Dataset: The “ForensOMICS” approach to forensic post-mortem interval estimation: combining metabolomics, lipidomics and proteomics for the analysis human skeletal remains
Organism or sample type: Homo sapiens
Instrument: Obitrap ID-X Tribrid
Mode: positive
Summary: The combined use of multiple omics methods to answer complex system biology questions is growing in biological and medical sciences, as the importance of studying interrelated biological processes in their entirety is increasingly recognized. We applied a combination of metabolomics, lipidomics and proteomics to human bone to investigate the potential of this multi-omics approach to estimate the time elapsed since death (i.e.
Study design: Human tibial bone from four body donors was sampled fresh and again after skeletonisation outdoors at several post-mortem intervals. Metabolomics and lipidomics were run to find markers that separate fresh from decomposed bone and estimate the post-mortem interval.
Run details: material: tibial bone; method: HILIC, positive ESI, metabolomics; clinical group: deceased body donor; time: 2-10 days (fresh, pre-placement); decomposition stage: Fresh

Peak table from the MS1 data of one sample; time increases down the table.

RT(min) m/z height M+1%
6.79 145.9540 4.3e4 -
6.80 571.2475 6.1e4 -
6.81 114.0658 1.8e5 -
6.81 126.0658 1.0e5 -
6.82 160.1076 1.3e5 -
6.83 151.0862 8.6e4 -
6.83 513.2694 4.3e4 -
6.85 515.2102 1.9e5 27
6.85 538.2860 1.0e5 28
6.87 154.1082 1.6e5 -
6.89 127.0722 2.3e5 -
6.89 214.1544 1.2e5 -
6.89 412.2187 5.8e4 -
6.89 168.1126 4.3e4 -
6.94 126.0545 3.4e5 -
6.94 157.1079 1.0e5 -
6.94 382.1719 6.9e4 -
6.94 132.1015 5.2e4 -
6.95 712.0050 2.7e5 10
6.95 709.4439 2.4e5 60
6.95 753.4697 2.0e5 -
6.95 118.0858 2.0e5 -
6.95 652.4098 1.6e5 -
6.95 792.5613 1.4e5 -
6.95 992.7431 1.4e5 -
6.95 372.2591 1.4e5 -
6.95 304.2991 1.3e5 -
6.95 328.2321 1.3e5 -
6.95 254.1856 1.2e5 -
6.95 611.0518 1.2e5 83
6.95 577.7428 1.1e5 -
6.95 948.7164 1.1e5 -
6.95 771.0496 1.1e5 -
6.95 284.2060 1.0e5 -
6.95 539.3827 1.0e5 -
6.95 592.7528 1.0e5 -
6.95 553.7236 9.7e4 -
6.95 708.5105 9.2e4 -
6.95 776.4857 9.1e4 -
6.95 901.6221 9.1e4 -
